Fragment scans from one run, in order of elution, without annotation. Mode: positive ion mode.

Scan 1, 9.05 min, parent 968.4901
172.026; 10
419.216; 9
451.236; 11
756.281; 16
794.326; 10
826.364; 9
918.457; 13
950.482; 11
951.486; 9
968.488; 100

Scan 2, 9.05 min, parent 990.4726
308.331; 4
771.349; 4
778.235; 5
790.373; 3
836.322; 4
848.324; 4
849.342; 5
972.463; 5
973.476; 5
990.472; 100

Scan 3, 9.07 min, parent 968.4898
277.076; 11
419.217; 24
451.246; 10
794.318; 12
900.458; 11
918.460; 14
936.459; 12
950.487; 12
951.499; 18
968.489; 100

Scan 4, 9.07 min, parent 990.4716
116.069; 4
423.134; 5
848.343; 5
849.350; 5
972.473; 4
974.496; 4
976.452; 4
986.427; 4
987.516; 5
990.470; 100

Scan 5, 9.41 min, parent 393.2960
149.023; 100
150.026; 20
167.033; 21
241.199; 2
279.159; 5
292.149; 2
393.295; 18

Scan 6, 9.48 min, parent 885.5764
403.231; 7
413.265; 40
415.269; 13
440.250; 7
490.267; 8
495.238; 8
495.300; 100
496.300; 33
756.411; 8
885.564; 8

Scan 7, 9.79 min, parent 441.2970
329.289; 6
441.296; 100

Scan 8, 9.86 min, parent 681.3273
503.242; 54
504.248; 10
549.283; 39
550.287; 13
575.266; 12
593.275; 100
594.277; 49
595.285; 9
635.280; 16
681.326; 99

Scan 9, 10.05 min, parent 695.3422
503.241; 53
504.246; 19
549.283; 43
550.287; 21
576.263; 6
593.276; 100
594.277; 43
595.286; 10
649.305; 10
695.342; 98

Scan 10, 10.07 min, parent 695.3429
503.242; 41
504.245; 12
549.285; 29
550.287; 12
575.264; 6
593.274; 100
594.277; 43
595.281; 8
649.299; 8
695.343; 84

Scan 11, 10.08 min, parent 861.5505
163.110; 18
415.177; 15
441.296; 100
442.298; 29
471.233; 17
472.240; 12
527.297; 19
637.299; 20
749.428; 12
844.492; 11

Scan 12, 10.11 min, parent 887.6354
131.003; 5
149.021; 5
315.165; 6
317.160; 5
365.112; 5
455.311; 100
456.317; 32
457.315; 11
458.311; 7
467.360; 5

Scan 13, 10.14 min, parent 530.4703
105.069; 17
123.117; 4
209.112; 5
253.157; 16
426.406; 11
427.418; 6
455.316; 7
528.461; 8
530.472; 100

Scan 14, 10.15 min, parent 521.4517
441.287; 6
521.452; 100

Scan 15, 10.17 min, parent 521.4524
269.225; 2
270.315; 2
342.315; 3
441.299; 4
454.434; 3
506.452; 4
521.454; 100

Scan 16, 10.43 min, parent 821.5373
105.070; 7
132.104; 7
187.135; 7
216.100; 7
282.107; 7
311.258; 12
534.178; 8
598.087; 6
709.420; 6
821.537; 100

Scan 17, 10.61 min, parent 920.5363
503.245; 51
519.263; 48
538.260; 31
546.246; 40
606.278; 59
607.258; 47
625.262; 32
749.518; 30
750.526; 26
920.534; 100

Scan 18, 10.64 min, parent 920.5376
116.067; 78
476.415; 52
503.246; 45
538.249; 42
588.271; 74
606.279; 100
749.516; 43
789.990; 76
881.546; 43
920.537; 76

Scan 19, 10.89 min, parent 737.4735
146.095; 8
216.142; 11
244.132; 10
244.193; 8
279.248; 9
290.135; 8
308.149; 19
500.394; 10
735.455; 8
737.474; 100

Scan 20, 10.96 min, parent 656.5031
161.058; 21
179.071; 18
197.078; 17
207.065; 37
225.075; 100
243.087; 22
355.212; 35
467.333; 31
468.336; 20
546.374; 24

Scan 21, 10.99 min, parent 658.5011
179.069; 33
207.064; 39
225.076; 100
226.076; 25
243.084; 19
437.214; 19
467.340; 23
546.376; 43
656.499; 24
658.504; 78

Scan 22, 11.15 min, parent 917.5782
521.252; 27
565.243; 45
579.259; 73
580.266; 29
581.264; 24
607.252; 57
608.261; 23
639.282; 40
640.283; 35
917.578; 100

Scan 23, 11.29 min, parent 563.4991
105.066; 2
282.293; 2
310.311; 2
457.280; 1
536.278; 2
561.328; 2
561.386; 2
561.495; 2
563.499; 100

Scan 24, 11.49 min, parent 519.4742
107.082; 8
270.314; 10
431.449; 6
517.457; 13
519.471; 100

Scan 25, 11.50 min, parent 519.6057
270.375; 5
517.596; 10
517.645; 3
519.604; 100

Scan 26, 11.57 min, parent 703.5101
204.142; 8
250.088; 8
253.070; 9
378.157; 8
479.260; 9
480.263; 11
517.302; 8
591.386; 34
592.384; 13
703.512; 100

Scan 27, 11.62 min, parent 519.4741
115.960; 6
516.336; 4
517.451; 7
519.473; 100

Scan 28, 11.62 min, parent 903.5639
503.246; 21
537.246; 30
538.256; 47
539.258; 15
565.242; 48
581.275; 20
607.255; 28
625.265; 66
626.272; 27
903.562; 100

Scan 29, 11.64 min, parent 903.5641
503.244; 27
537.250; 51
538.255; 79
539.261; 29
565.245; 71
566.249; 25
607.254; 27
625.266; 77
626.271; 29
903.564; 100

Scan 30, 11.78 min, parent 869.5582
189.074; 6
321.159; 6
532.267; 7
533.252; 6
591.191; 8
591.259; 100
592.259; 41
593.270; 9
624.417; 6
869.558; 38

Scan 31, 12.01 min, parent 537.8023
535.539; 14
535.735; 16
537.800; 100

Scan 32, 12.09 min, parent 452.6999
200.291; 15
228.339; 15
228.386; 10
256.389; 16
284.428; 11
285.434; 5
452.701; 100

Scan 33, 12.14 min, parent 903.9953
521.503; 18
537.507; 30
538.513; 51
539.517; 25
565.513; 36
566.519; 22
625.562; 62
626.565; 29
885.975; 24
903.995; 100

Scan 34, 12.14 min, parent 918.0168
503.482; 42
537.505; 42
538.514; 59
539.519; 27
565.512; 64
566.524; 38
591.543; 33
639.584; 57
640.587; 30
918.014; 100

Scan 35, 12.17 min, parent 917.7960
503.364; 24
504.364; 16
537.373; 30
538.387; 40
539.386; 25
565.379; 34
566.382; 18
639.433; 50
640.433; 25
917.793; 100

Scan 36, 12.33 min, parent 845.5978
207.101; 11
279.087; 11
297.099; 11
298.097; 11
566.283; 21
567.294; 66
568.299; 32
569.303; 16
785.596; 13
845.597; 100

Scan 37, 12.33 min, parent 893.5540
539.240; 100
540.246; 38
547.893; 9
551.262; 13
610.272; 17
611.281; 15
889.574; 19
890.599; 16
891.573; 10
893.551; 39

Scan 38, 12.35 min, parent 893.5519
539.240; 100
539.324; 7
540.241; 26
541.253; 9
592.262; 9
610.272; 7
611.277; 11
889.575; 7
890.586; 7
893.556; 31

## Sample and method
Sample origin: Alcyonacea (coral)
Mass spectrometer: maXis 4G
Preparation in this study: Extracts analysed on a maXis 4G Q-TOF mass spectrometer.
Material: coral extract
Method: maXis 4G, LC-MS/MS
Dataset: SIO coral
Keywords: coral
